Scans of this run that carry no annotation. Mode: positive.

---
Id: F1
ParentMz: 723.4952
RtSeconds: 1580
mz: [723.496,721.505,706.506,705.502,692.478,310.283,309.280,283.264]
int: [100.0,1.3,1.0,2.1,1.2,1.1,3.5,2.9]

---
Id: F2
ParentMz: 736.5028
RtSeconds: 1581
mz: [736.502,310.283,309.280]
int: [100.0,2.6,9.2]

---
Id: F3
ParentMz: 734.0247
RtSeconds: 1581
mz: [734.025,393.212,311.286,310.283,309.279,271.152,265.254,109.102,97.101,95.085,83.086,81.070,69.070,67.054]
int: [6.0,2.1,3.0,22.7,100.0,2.4,2.4,2.0,2.5,3.3,4.1,3.6,4.5,2.3]

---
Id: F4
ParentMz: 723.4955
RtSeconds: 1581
mz: [723.496,721.514,706.502,705.500,310.282,309.280,283.264]
int: [100.0,0.9,0.7,1.3,0.9,4.3,3.0]

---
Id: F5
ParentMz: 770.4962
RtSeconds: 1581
mz: [738.509,738.007,737.505,737.004,736.502,729.488,728.485,727.483]
int: [3.8,12.3,39.1,81.7,100.0,3.3,11.2,20.0]

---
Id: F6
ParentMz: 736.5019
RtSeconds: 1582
mz: [736.502,310.283,309.280]
int: [100.0,2.0,8.4]

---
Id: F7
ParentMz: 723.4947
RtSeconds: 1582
mz: [723.494,721.513,705.503,310.282,309.280,284.267,283.264]
int: [100.0,0.8,0.8,0.8,3.5,0.8,2.7]

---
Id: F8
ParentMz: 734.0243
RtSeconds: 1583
mz: [734.024,731.481,393.211,311.286,310.283,309.279,271.152,95.086,83.085,81.070,69.070,67.054]
int: [7.4,2.2,2.3,2.3,20.8,100.0,2.5,3.4,3.7,3.5,4.9,2.7]

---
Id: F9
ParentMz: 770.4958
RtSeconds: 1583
mz: [738.509,738.006,737.505,737.003,736.502,729.487,728.485,727.482]
int: [2.9,13.7,40.1,82.3,100.0,2.8,10.9,16.7]

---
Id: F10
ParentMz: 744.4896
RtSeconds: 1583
mz: [744.489,742.501,742.028,714.991,714.487,309.279]
int: [100.0,2.6,1.4,1.3,5.1,3.2]

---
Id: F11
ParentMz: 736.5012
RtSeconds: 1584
mz: [736.502,310.283,309.280]
int: [100.0,2.4,9.1]

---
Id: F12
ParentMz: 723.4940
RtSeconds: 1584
mz: [723.494,721.505,705.499,310.282,309.280,284.267,283.264]
int: [100.0,0.7,0.7,1.1,3.8,0.7,3.4]

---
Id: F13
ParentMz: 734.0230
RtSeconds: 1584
mz: [734.023,731.984,731.480,353.306,311.286,310.283,309.279,271.151,109.101,97.102,95.086,83.085,81.070,69.070,67.054]
int: [6.4,2.5,2.4,2.3,2.8,21.0,100.0,2.7,2.2,2.8,3.9,2.7,3.9,3.8,2.3]

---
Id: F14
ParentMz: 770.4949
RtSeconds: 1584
mz: [738.508,738.007,737.506,737.005,736.503,729.486,728.486,727.483]
int: [3.5,14.1,38.1,85.4,100.0,3.0,9.7,16.4]

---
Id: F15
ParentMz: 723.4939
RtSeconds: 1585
mz: [723.494,721.508,310.283,309.279,284.267,283.264]
int: [100.0,0.5,1.0,3.8,0.9,3.8]

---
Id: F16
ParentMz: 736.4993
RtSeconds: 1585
mz: [736.502,310.283,309.279]
int: [100.0,1.9,7.3]

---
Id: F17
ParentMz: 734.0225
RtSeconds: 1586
mz: [734.025,732.484,731.984,731.483,353.306,311.285,310.283,309.279,271.152,265.252,95.086,83.085,81.069,69.069]
int: [6.3,3.3,4.2,3.7,2.2,2.8,21.3,100.0,2.3,2.4,3.7,3.7,4.0,3.8]

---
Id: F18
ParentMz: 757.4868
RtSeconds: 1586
mz: [755.539,725.505,725.000,724.498,723.997,723.495,309.280]
int: [6.8,4.6,16.0,40.4,90.5,100.0,3.3]

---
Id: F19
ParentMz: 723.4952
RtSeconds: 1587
mz: [723.494,721.511,705.499,310.283,309.279,284.267,283.263]
int: [100.0,0.7,0.6,1.0,3.6,0.9,4.8]

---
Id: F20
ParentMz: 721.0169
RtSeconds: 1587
mz: [721.015,719.514,719.021,718.517,706.503,705.501,310.283,309.279,284.267,283.264,95.086,83.085,69.070]
int: [12.0,9.3,8.0,6.5,4.8,8.3,15.1,77.1,19.6,100.0,5.0,4.2,4.3]

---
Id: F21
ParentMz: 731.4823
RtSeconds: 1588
mz: [731.481,729.489,728.485,393.208,349.185,311.286,310.283,309.279,265.252,109.101,97.101,95.085,83.085,81.070,69.070]
int: [30.2,30.4,5.6,2.0,2.2,2.1,18.6,100.0,2.6,2.6,2.7,3.0,4.2,2.9,4.2]

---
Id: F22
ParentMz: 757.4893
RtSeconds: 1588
mz: [757.494,755.539,725.503,724.999,724.498,723.996,723.495,309.279]
int: [2.5,7.1,3.2,13.1,38.1,79.9,100.0,7.5]

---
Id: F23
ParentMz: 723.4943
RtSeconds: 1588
mz: [723.494,721.520,705.502,310.284,309.280,284.268,283.264]
int: [100.0,0.6,0.6,1.0,4.1,1.0,4.6]

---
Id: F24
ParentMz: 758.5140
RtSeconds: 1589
mz: [758.515,756.538,756.040,725.502,724.998,724.497,723.995,723.494,310.284,309.279]
int: [100.0,2.3,3.0,2.3,8.9,20.8,38.7,45.0,1.7,6.9]

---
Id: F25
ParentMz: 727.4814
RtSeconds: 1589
mz: [727.484,725.502,724.999,724.499,235.098]
int: [100.0,5.3,13.7,1.1,0.5]

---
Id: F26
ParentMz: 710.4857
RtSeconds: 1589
mz: [710.487,708.966,708.463,677.470,309.280,283.264]
int: [100.0,16.1,16.3,2.6,7.7,4.1]

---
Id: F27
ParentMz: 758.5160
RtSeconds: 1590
mz: [758.516,756.534,756.042,724.998,724.499,723.997,723.495,310.283,309.280]
int: [100.0,1.4,1.2,1.8,5.7,11.3,12.3,1.4,5.0]

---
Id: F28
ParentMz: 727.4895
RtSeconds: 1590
mz: [727.483,725.500,724.999,724.500]
int: [100.0,3.4,8.7,0.9]

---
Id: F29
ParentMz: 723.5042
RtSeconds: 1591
mz: [723.494,721.511,706.502,705.502,310.283,309.278,284.268,283.264]
int: [100.0,0.7,0.5,0.9,0.7,2.0,0.8,3.3]

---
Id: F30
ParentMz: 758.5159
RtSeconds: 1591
mz: [758.515,756.538,756.034,724.498,723.995,723.494,310.282,309.280,271.152]
int: [100.0,1.2,0.7,1.8,3.4,3.3,2.1,6.7,0.5]

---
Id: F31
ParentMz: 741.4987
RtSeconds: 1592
mz: [741.498,739.510,710.989,710.488,708.461,309.279,265.964,226.952,90.977]
int: [100.0,3.7,3.7,7.0,3.3,4.1,7.8,9.4,6.4]

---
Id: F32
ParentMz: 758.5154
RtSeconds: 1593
mz: [758.515,756.539,756.039,723.996,723.495,310.283,309.279]
int: [100.0,0.9,0.7,0.9,0.8,2.1,7.1]

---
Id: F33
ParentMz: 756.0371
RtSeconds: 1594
mz: [756.039,724.498,723.995,723.493,393.209,353.305,311.286,310.283,309.279,109.102,97.101,95.085,83.085,81.070,69.070,67.054]
int: [12.9,2.1,4.6,7.1,2.4,2.6,2.9,21.7,100.0,2.6,2.3,4.1,4.8,3.4,5.3,2.6]

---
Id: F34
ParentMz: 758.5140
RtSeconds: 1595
mz: [758.515,756.537,756.038,310.283,309.279]
int: [100.0,0.6,0.5,2.2,9.5]

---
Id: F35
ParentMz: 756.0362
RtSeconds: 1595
mz: [756.037,723.495,393.211,353.305,311.285,310.282,309.279,271.151,265.252,109.101,97.101,95.086,93.070,83.085,81.070,69.070]
int: [10.1,2.1,2.5,2.1,2.9,22.8,100.0,2.9,2.1,2.4,3.4,3.7,2.0,2.9,3.8,4.0]

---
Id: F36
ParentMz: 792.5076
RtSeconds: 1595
mz: [760.522,760.020,759.519,759.018,758.516,727.482]
int: [4.3,15.9,41.7,86.7,100.0,6.7]

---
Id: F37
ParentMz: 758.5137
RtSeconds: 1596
mz: [758.514,756.539,310.283,309.279]
int: [100.0,0.6,2.3,8.9]

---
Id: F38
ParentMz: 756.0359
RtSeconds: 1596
mz: [756.037,437.236,311.286,310.283,309.279,271.151,109.101,97.101,95.086,83.086,81.070,69.070,67.054]
int: [9.8,2.2,2.7,22.8,100.0,2.3,2.4,2.5,3.9,3.2,3.0,4.7,2.3]

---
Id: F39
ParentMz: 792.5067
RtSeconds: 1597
mz: [760.521,760.020,759.518,759.016,758.514,727.481]
int: [3.9,15.2,39.8,87.0,100.0,4.0]

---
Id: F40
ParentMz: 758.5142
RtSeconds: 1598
mz: [758.515,756.541,756.037,310.282,309.279]
int: [100.0,0.6,0.7,2.6,9.4]

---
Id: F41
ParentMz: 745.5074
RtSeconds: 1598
mz: [745.507,743.508,309.280,283.264]
int: [100.0,2.5,3.8,2.3]

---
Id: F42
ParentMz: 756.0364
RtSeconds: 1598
mz: [756.038,753.995,353.305,311.285,310.282,309.279,271.152,121.102,109.102,97.101,95.085,83.085,81.070,69.069]
int: [10.7,2.8,2.4,2.7,23.0,100.0,3.0,2.0,2.4,3.5,4.4,3.0,4.1,3.7]

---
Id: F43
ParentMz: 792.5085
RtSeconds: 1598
mz: [760.521,760.021,759.519,759.018,758.515,727.482]
int: [3.3,13.7,42.7,90.3,100.0,3.7]

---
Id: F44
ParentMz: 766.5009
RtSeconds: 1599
mz: [766.503,736.501,728.485,727.483,309.279,226.953,90.977]
int: [100.0,3.7,4.2,13.5,4.1,2.0,2.1]

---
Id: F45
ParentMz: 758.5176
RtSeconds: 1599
mz: [758.515,756.539,756.037,310.283,309.280,69.070]
int: [100.0,0.6,0.6,2.2,9.1,0.5]

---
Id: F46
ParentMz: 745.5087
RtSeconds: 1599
mz: [745.508,743.507,310.284,309.279,283.264]
int: [100.0,1.6,1.2,3.7,3.2]

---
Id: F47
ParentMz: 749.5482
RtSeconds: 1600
mz: [749.547,748.046,748.016,747.514,747.012,309.279]
int: [100.0,2.9,2.2,6.9,15.3,3.3]

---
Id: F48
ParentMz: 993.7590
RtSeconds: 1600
mz: [993.756,759.516,759.019,758.514]
int: [100.0,3.3,10.4,12.1]

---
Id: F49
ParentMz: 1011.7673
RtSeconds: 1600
mz: [1011.766,758.516]
int: [100.0,3.6]

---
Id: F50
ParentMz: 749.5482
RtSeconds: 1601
mz: [749.547,748.024,747.514,747.013,746.507,309.279]
int: [100.0,3.2,7.7,28.4,2.7,3.7]

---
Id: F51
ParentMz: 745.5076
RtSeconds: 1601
mz: [745.507,743.507,309.279,283.264]
int: [100.0,1.4,3.5,2.8]

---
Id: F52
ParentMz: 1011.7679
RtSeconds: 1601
mz: [1011.769,729.514]
int: [100.0,2.1]

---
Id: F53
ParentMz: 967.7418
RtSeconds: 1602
mz: [967.741,965.723]
int: [100.0,2.1]

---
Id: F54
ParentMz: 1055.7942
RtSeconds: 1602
mz: [1055.794,771.525]
int: [100.0,2.5]

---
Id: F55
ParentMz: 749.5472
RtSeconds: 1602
mz: [749.548,748.017,747.513,747.013,309.281]
int: [100.0,1.6,5.5,10.7,2.5]

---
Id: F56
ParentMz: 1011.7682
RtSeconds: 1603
mz: [1011.768,729.504]
int: [100.0,1.1]

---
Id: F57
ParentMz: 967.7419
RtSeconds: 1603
mz: [967.741]
int: [100.0]

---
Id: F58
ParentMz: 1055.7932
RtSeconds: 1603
mz: [1055.793,773.540,771.523]
int: [100.0,3.3,3.4]

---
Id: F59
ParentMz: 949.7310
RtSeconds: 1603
mz: [949.731,226.951]
int: [100.0,2.7]

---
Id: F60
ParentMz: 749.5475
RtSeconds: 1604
mz: [749.548,747.511,747.011]
int: [100.0,1.7,5.5]

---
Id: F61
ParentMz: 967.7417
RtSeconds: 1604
mz: [967.740]
int: [100.0]

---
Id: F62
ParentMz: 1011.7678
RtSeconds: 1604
mz: [1011.768,729.512,727.496]
int: [100.0,1.2,1.4]

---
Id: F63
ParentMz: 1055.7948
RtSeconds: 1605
mz: [1055.793,773.530,771.523]
int: [100.0,2.3,2.1]

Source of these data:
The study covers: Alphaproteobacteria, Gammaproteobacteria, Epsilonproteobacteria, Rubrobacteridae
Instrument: maXis
Preparation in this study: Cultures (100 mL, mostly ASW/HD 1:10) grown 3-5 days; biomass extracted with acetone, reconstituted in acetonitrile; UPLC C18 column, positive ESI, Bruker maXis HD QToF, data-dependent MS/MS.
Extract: acetone extract of biomass
Method: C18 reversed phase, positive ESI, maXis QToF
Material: bacterial cells
Title: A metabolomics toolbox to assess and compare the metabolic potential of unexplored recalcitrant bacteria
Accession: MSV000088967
